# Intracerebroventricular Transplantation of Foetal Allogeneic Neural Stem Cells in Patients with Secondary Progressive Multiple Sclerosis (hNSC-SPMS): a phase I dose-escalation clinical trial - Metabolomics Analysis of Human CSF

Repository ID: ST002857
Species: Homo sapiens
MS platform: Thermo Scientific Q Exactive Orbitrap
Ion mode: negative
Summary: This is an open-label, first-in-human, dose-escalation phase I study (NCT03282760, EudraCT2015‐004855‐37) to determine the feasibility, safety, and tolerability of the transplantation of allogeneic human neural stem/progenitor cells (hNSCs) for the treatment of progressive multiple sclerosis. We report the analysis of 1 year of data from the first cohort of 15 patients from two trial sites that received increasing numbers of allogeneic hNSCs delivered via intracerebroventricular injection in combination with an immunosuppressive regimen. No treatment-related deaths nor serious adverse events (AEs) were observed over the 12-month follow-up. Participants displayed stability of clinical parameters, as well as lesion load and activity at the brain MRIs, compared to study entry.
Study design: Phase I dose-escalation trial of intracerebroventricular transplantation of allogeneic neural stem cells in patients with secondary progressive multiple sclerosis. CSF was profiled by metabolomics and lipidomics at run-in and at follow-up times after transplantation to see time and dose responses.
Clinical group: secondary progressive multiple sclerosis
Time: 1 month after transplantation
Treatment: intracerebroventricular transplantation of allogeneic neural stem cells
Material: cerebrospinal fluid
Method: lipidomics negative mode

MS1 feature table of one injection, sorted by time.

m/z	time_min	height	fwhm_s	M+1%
142.0499	1.07	9.8e3	11	-
194.9812	1.08	9.4e3	13	-
146.0236	1.09	9.3e3	10	-
251.1402	1.09	2.4e4	51	-
144.0655	1.09	2.1e4	64	-
157.0610	1.09	1.8e4	22	-
216.1237	1.09	1.8e4	40	-
255.1716	1.09	1.4e4	32	-
183.1020	1.09	1.2e4	4	-
219.0070	1.09	1.1e4	29	-
131.0353	1.10	1.5e4	11	-
169.0861	1.10	1.4e4	32	-
192.1023	1.10	1.2e4	33	-
138.0742	1.10	9.1e3	4	-
398.9441	1.11	2.7e4	3	-
240.8706	1.11	2.4e4	24	-
143.0815	1.11	1.8e4	42	-
159.0555	1.11	1.8e4	57	-
397.9449	1.11	1.7e4	4	-
595.1214	1.11	1.7e4	21	-
185.1288	1.11	1.7e4	33	-
238.8702	1.11	1.6e4	34	-
271.1659	1.11	1.5e4	2	-
235.1089	1.11	1.3e4	47	-
194.1295	1.11	1.1e4	8	-
321.0623	1.11	8.9e4	6	-
223.1205	1.11	6.2e4	7	-
223.6765	1.11	3.4e4	4	-
273.1360	1.11	2.7e4	11	-
237.0435	1.11	1.8e4	10	-
239.1617	1.11	1.5e4	3	-
282.1826	1.11	1.4e4	12	-
187.0975	1.11	9.5e3	33	-
143.0452	1.12	7.5e4	47	-
238.6715	1.12	7.5e4	3	-
162.8925	1.12	7.2e4	13	-
171.1382	1.12	4.7e4	45	-
194.9051	1.12	3.4e4	40	-
250.1196	1.12	3.0e4	60	-
275.1144	1.12	2.9e4	28	-
284.1619	1.12	2.8e4	28	-
206.1292	1.12	2.2e4	20	-
279.1718	1.12	2.2e4	6	-
131.0603	1.12	2.1e4	51	-
156.0657	1.12	2.0e4	38	-
277.1667	1.12	2.0e4	13	-
268.1666	1.12	1.9e4	13	-
167.0897	1.12	1.8e4	21	-
322.1775	1.12	1.8e4	34	-
224.6713	1.12	1.7e4	3	-
399.9449	1.12	1.6e4	3	-
403.0528	1.12	1.6e4	4	-
195.0771	1.12	1.6e4	45	-
245.1404	1.12	1.6e4	12	-
271.2281	1.12	1.6e4	4	-
329.0213	1.12	1.4e4	2	-
206.9057	1.12	1.3e4	37	-
184.1166	1.12	1.2e4	29	-
746.1379	1.12	1.2e4	35	-
162.0186	1.12	1.1e4	3	-
163.0503	1.12	1.1e4	3	-
131.0700	1.12	8.0e3	3	-
153.1023	1.12	9.8e4	48	-
239.4449	1.12	9.5e4	2	-
164.0820	1.12	9.2e4	24	11
176.0822	1.12	8.0e4	64	-
234.1247	1.12	5.0e4	59	-
182.0816	1.12	4.7e4	118	-
161.0711	1.12	3.3e4	60	-
238.1558	1.12	2.9e4	27	-
146.0714	1.12	2.8e4	46	-
270.1463	1.12	2.6e4	59	-
173.0712	1.12	2.5e4	57	-
216.1138	1.12	2.3e4	59	-
280.1668	1.12	2.2e4	53	-
254.1509	1.12	1.9e4	5	-
224.1030	1.12	1.7e4	3	-
235.9789	1.12	1.6e4	6	-
191.1281	1.12	1.6e4	7	-
222.3173	1.12	1.5e4	3	-
249.1244	1.12	1.5e4	50	-
272.1410	1.12	1.5e4	5	-
381.9506	1.12	1.4e4	3	-
173.0922	1.12	1.2e4	8	-
200.9032	1.12	1.1e4	34	-
133.0759	1.12	8.7e3	12	-
181.0975	1.13	8.5e4	117	16
167.0817	1.13	8.1e4	97	-
202.0980	1.13	5.0e4	58	-
261.1358	1.13	2.8e4	49	-
228.1237	1.13	2.7e4	9	-
238.1198	1.13	2.7e4	13	-
174.1128	1.13	2.2e4	35	-
233.1293	1.13	2.1e4	36	-
447.0819	1.13	1.9e4	3	-
171.0767	1.13	1.5e4	55	-
299.0511	1.13	1.5e4	13	-
301.1443	1.13	1.5e4	20	-
257.1754	1.13	1.4e4	3	-
200.0925	1.13	1.3e4	9	-
498.0928	1.13	1.2e4	7	-
160.9346	1.13	1.1e4	12	-
202.1078	1.14	2.3e4	25	-
218.1295	1.14	2.2e4	48	-
301.1671	1.14	2.0e4	24	-
264.1718	1.14	1.8e4	33	-
320.1978	1.14	1.7e4	2	-
285.0266	1.14	1.3e4	9	-
175.1333	1.14	1.2e4	5	-
172.1415	1.14	1.1e4	3	-
259.1197	1.14	2.0e4	10	-
166.0613	1.14	1.6e4	56	-
199.0975	1.14	1.4e4	5	-
243.1354	1.14	1.3e4	5	-
159.1016	1.14	1.2e4	2	-
176.9800	1.14	8.0e3	3	-
128.0340	1.14	7.7e3	4	-
222.9337	1.15	4.9e4	5	-
447.0644	1.15	2.3e4	22	-
462.1383	1.15	1.4e4	5	-
201.0776	1.15	1.3e4	5	-
351.0162	1.15	1.2e4	8	-
134.0459	1.15	1.1e4	5	-
186.1129	1.16	3.0e4	57	-
139.0502	1.16	1.7e4	56	-
292.1669	1.16	1.5e4	12	-
372.0663	1.16	1.5e4	13	-
313.1774	1.16	1.4e4	9	-
138.0742	1.16	1.2e4	12	-
447.0345	1.16	1.7e4	8	-
184.0094	1.16	1.5e4	7	-
239.1636	1.16	1.3e4	2	-
137.0344	1.16	8.3e3	5	-
241.1194	1.17	1.5e4	10	-
184.1167	1.17	1.5e4	3	-
384.9498	1.17	1.5e4	3	-
282.1463	1.17	1.4e4	3	-
466.1119	1.17	1.3e4	4	-
154.0610	1.17	1.1e4	6	-
138.0912	1.17	8.5e3	2	-
149.0709	1.18	8.7e4	15	-
211.1084	1.18	6.2e4	114	-
306.1821	1.18	1.7e4	8	-
284.1699	1.18	1.5e4	10	-
254.1509	1.18	1.5e4	6	-
184.1083	1.18	1.4e4	60	-
213.0782	1.18	1.3e4	3	-
192.1020	1.18	1.3e4	2	-
237.1437	1.18	1.2e4	7	-
212.0750	1.18	1.2e4	5	-
170.0716	1.18	9.8e3	4	-
195.1134	1.18	7.1e4	116	-
301.0057	1.18	3.2e4	7	-
160.9345	1.18	1.8e4	14	-
198.9050	1.18	1.6e4	5	-
200.1731	1.18	1.6e4	9	-
169.0974	1.19	6.5e4	114	-
193.0977	1.19	5.1e4	110	-
262.1194	1.19	1.2e4	5	-
221.1040	1.19	1.2e4	6	-
290.1516	1.19	1.1e4	4	-
179.0704	1.19	1.0e4	20	-
189.0667	1.19	8.0e3	3	-
192.1137	1.19	4.9e4	77	-
324.1932	1.19	1.2e4	6	-
173.0817	1.19	1.1e4	14	-
129.0545	1.19	1.1e4	11	-
183.1381	1.19	9.2e3	6	-
172.0872	1.19	9.1e3	5	-
153.1023	1.20	9.5e4	16	-
163.0868	1.20	8.4e4	65	-
204.1139	1.20	5.7e4	69	-
157.0973	1.20	5.2e4	54	-
197.1290	1.20	4.1e4	64	-
144.1019	1.20	1.7e4	34	-
226.1197	1.20	1.6e4	6	-
282.9945	1.20	1.3e4	4	-
258.1245	1.20	1.3e4	4	-
341.2079	1.20	1.3e4	5	-
210.1326	1.20	1.1e4	7	-
204.0778	1.20	1.1e4	3	-
203.9044	1.20	1.0e4	3	-
150.0662	1.21	9.5e4	20	-
219.1135	1.21	2.6e4	60	-
174.0011	1.21	1.6e4	43	-
133.0759	1.21	1.1e4	5	-
207.1242	1.21	9.9e3	9	-
136.0756	1.21	8.8e3	5	-
174.9916	1.22	3.5e4	65	-
308.1981	1.22	1.0e4	3	-
240.8702	1.22	1.9e4	6	-
175.1332	1.22	1.1e4	6	-
297.1821	1.22	1.0e4	3	-
214.1889	1.23	1.3e4	5	-
128.0340	1.23	1.1e4	6	-
170.0926	1.23	1.1e4	8	-
201.1030	1.23	1.0e4	5	-
327.1929	1.23	9.7e3	3	-
196.1337	1.23	8.2e3	2	-
217.0985	1.23	7.6e3	3	-
270.1351	1.24	1.2e4	3	-
296.1611	1.24	9.9e3	5	-
318.9948	1.24	9.7e3	4	-
303.0235	1.24	9.7e3	4	-
218.9987	1.24	1.6e4	9	-
257.1755	1.24	1.3e4	3	-
233.1048	1.24	1.1e4	3	-
242.2207	1.25	2.1e4	56	-
195.0772	1.25	1.5e4	8	-
173.1175	1.25	1.4e4	35	-
229.1436	1.25	1.4e4	3	-
671.0996	1.25	1.3e4	3	-
360.0167	1.26	1.6e4	2	-
188.0096	1.26	1.4e4	21	-
237.9919	1.26	1.4e4	7	-
271.1660	1.26	1.2e4	3	-
209.0670	1.27	1.2e4	5	-
224.1284	1.27	1.7e4	5	-
198.9049	1.27	1.0e4	4	-
214.0979	1.28	1.5e4	4	-
276.1715	1.28	1.5e4	9	-
142.0497	1.28	1.1e4	10	-
240.1359	1.28	1.1e4	4	-
180.0658	1.28	7.7e3	2	-
146.9649	1.28	6.2e4	25	-
209.0931	1.28	3.0e4	3	-
158.0813	1.28	2.4e4	10	-
168.0018	1.28	1.6e4	26	-
185.0820	1.28	1.3e4	17	-
214.1086	1.28	1.2e4	6	-
169.0859	1.28	1.2e4	7	-
244.1557	1.28	1.1e4	8	-
466.1122	1.28	1.1e4	3	-
183.1380	1.28	1.0e4	2	-
194.1297	1.28	8.4e3	2	-
151.0053	1.29	4.8e4	13	-
245.1509	1.29	1.9e4	8	-
281.1873	1.29	1.5e4	12	-
595.1005	1.29	1.5e4	4	-
316.0575	1.29	1.4e4	4	-
160.0870	1.29	1.3e4	4	-
191.0188	1.29	7.1e3	2	-
207.1134	1.30	6.6e4	64	-
170.1178	1.30	5.8e4	22	-
157.0347	1.30	3.9e4	32	-
745.1386	1.30	2.8e4	8	-
279.1718	1.30	2.3e4	10	-
267.1357	1.30	1.8e4	3	-
270.2152	1.30	1.8e4	15	-
255.1717	1.30	1.6e4	12	-
189.0066	1.30	1.5e4	45	-
191.1008	1.30	1.1e4	3	-
129.0544	1.30	1.0e4	7	-
145.0507	1.30	9.3e3	9	-
150.0550	1.30	1.9e4	53	-
212.1403	1.30	1.9e4	14	-
522.0836	1.30	1.6e4	11	-
156.1020	1.30	1.5e4	14	-
178.0613	1.30	1.2e4	9	-
173.0922	1.30	1.2e4	5	-
172.0873	1.30	1.0e4	4	-
134.0712	1.30	8.9e3	3	-
159.9382	1.30	8.3e3	2	-
183.1132	1.31	1.0e5	112	-
140.0706	1.31	9.0e4	13	-
188.1286	1.31	3.5e4	77	-
236.1043	1.31	1.9e4	6	-
308.1982	1.31	1.6e4	3	-
329.0212	1.31	1.5e4	10	-
448.1374	1.31	1.2e4	8	-
128.0705	1.31	9.1e3	4	-
238.9900	1.32	2.0e4	16	-
238.9690	1.32	1.9e4	15	-
218.0938	1.32	1.4e4	6	-
134.0460	1.32	1.3e4	7	-
126.9037	1.32	1.2e4	7	-
175.0615	1.32	1.0e4	3	-
174.9537	1.32	9.1e3	7	-
210.1243	1.32	4.0e4	71	-
172.0970	1.32	3.9e4	99	-
497.1674	1.32	3.2e4	16	-
267.1715	1.32	2.8e4	18	-
159.9746	1.32	2.1e4	9	-
191.1183	1.32	1.5e4	49	-
283.0492	1.32	1.4e4	5	-
201.3224	1.32	1.3e4	11	-
165.0853	1.32	1.2e4	6	-
447.1344	1.33	6.7e4	4	-
222.9332	1.33	6.4e4	7	-
594.1229	1.33	3.2e4	12	-
222.3173	1.33	2.3e4	4	-
188.0096	1.33	2.2e4	5	-
219.0075	1.33	2.0e4	15	-
166.9928	1.33	1.9e4	60	-
182.1008	1.33	1.5e4	6	-
127.0500	1.33	1.5e4	10	-
170.0927	1.33	1.3e4	7	-
155.0702	1.33	9.0e3	2	-
238.6771	1.34	4.8e4	6	-
151.0052	1.34	4.2e4	3	-
255.0547	1.34	3.2e4	7	-
180.1133	1.34	2.4e4	5	-
227.1399	1.34	2.3e4	60	-
216.1234	1.34	2.2e4	16	-
231.1341	1.34	1.8e4	22	-
131.0350	1.34	1.2e4	5	-
167.0448	1.34	7.4e3	2	-
209.1289	1.34	7.9e4	102	-
139.0866	1.34	4.3e4	111	-
223.1329	1.34	4.0e4	4	-
286.1665	1.34	2.8e4	21	-
345.0344	1.34	2.4e4	14	-
251.1401	1.34	2.3e4	6	-
308.1618	1.34	2.2e4	9	-
257.1510	1.34	2.1e4	15	-
184.1336	1.34	1.4e4	5	-
358.0140	1.34	1.2e4	3	-
158.1257	1.34	1.0e4	6	-
139.0752	1.34	8.5e3	5	-
142.0399	1.34	6.9e3	4	-
140.0340	1.34	5.9e3	2	-
239.4457	1.35	9.3e4	4	-
241.1808	1.35	3.8e4	25	-
227.9862	1.35	2.0e4	4	-
400.9446	1.35	1.7e4	4	-
176.0918	1.35	1.7e4	19	-
130.0861	1.35	1.2e4	11	-
183.1379	1.35	1.0e4	4	-
226.9868	1.36	8.5e4	5	-
146.9648	1.36	5.5e4	3	-
377.0581	1.36	4.5e4	5	-
399.0402	1.36	2.7e4	4	-
211.1332	1.36	2.4e4	9	-
320.1976	1.36	1.5e4	3	-
194.0815	1.36	1.3e4	26	-
134.8934	1.36	1.1e4	4	-
391.0740	1.36	2.5e4	11	-
332.0526	1.36	2.4e4	5	-
222.9561	1.36	2.1e4	4	-
239.1646	1.36	1.7e4	4	-
177.9677	1.36	1.2e4	4	-
184.1168	1.36	9.7e3	8	-
138.0912	1.36	9.0e3	4	-
223.1218	1.37	6.1e4	4	-
148.0756	1.37	4.9e4	2	-
242.1395	1.37	2.1e4	15	-
281.1873	1.37	1.8e4	4	-
182.1176	1.37	1.7e4	16	-
509.1186	1.37	1.4e4	5	-
167.1179	1.37	1.4e4	5	-
159.1015	1.37	1.2e4	8	-
178.0867	1.37	1.1e4	4	-
151.0694	1.37	9.0e3	4	-
248.0794	1.38	4.6e4	13	-
744.1400	1.38	3.8e4	15	-
235.1448	1.38	2.4e4	47	-
179.0702	1.38	1.4e4	3	-
179.1013	1.38	1.4e4	4	-
223.1074	1.38	2.3e4	5	-
238.1200	1.38	1.7e4	2	-
200.1285	1.38	1.5e4	55	-
329.0213	1.38	1.5e4	2	-
137.0709	1.39	9.4e4	3	-
239.1401	1.39	4.1e4	63	-
177.1024	1.39	3.8e4	22	-
184.0095	1.39	1.5e4	8	-
154.9461	1.39	1.1e4	5	-
147.0665	1.39	1.0e4	7	-
149.0599	1.39	8.7e3	2	-
241.1558	1.40	2.7e4	44	-
142.0498	1.40	1.4e4	3	-
305.0313	1.40	2.1e4	9	-
294.1825	1.40	1.6e4	2	-
179.9043	1.40	9.9e3	2	-
157.1224	1.42	8.3e4	64	-
171.1131	1.42	3.7e4	73	-
300.0438	1.42	3.6e4	7	-
154.0498	1.42	2.1e4	7	-
180.1022	1.42	3.5e4	42	-
143.9902	1.42	1.6e4	21	-
261.0418	1.43	1.0e5	5	-
238.6776	1.43	9.9e4	6	-
283.0856	1.43	9.5e4	7	-
475.2246	1.43	9.4e4	5	-
381.0713	1.43	8.6e4	4	-
242.0385	1.43	7.7e4	5	-
459.2027	1.43	5.0e4	5	-
222.3176	1.43	4.5e4	4	-
204.0259	1.43	4.1e4	31	-
227.1652	1.43	3.1e4	21	-
335.5707	1.44	1.0e5	6	-
137.0708	1.44	9.9e4	4	-
153.1022	1.44	9.5e4	6	16
206.9962	1.44	9.4e4	5	-
150.0079	1.44	9.0e4	13	-
243.0355	1.44	8.5e4	5	-
150.0661	1.44	8.2e4	3	-
224.6710	1.44	7.0e4	4	-
161.0446	1.44	6.7e4	9	-
203.0289	1.44	6.2e4	56	-
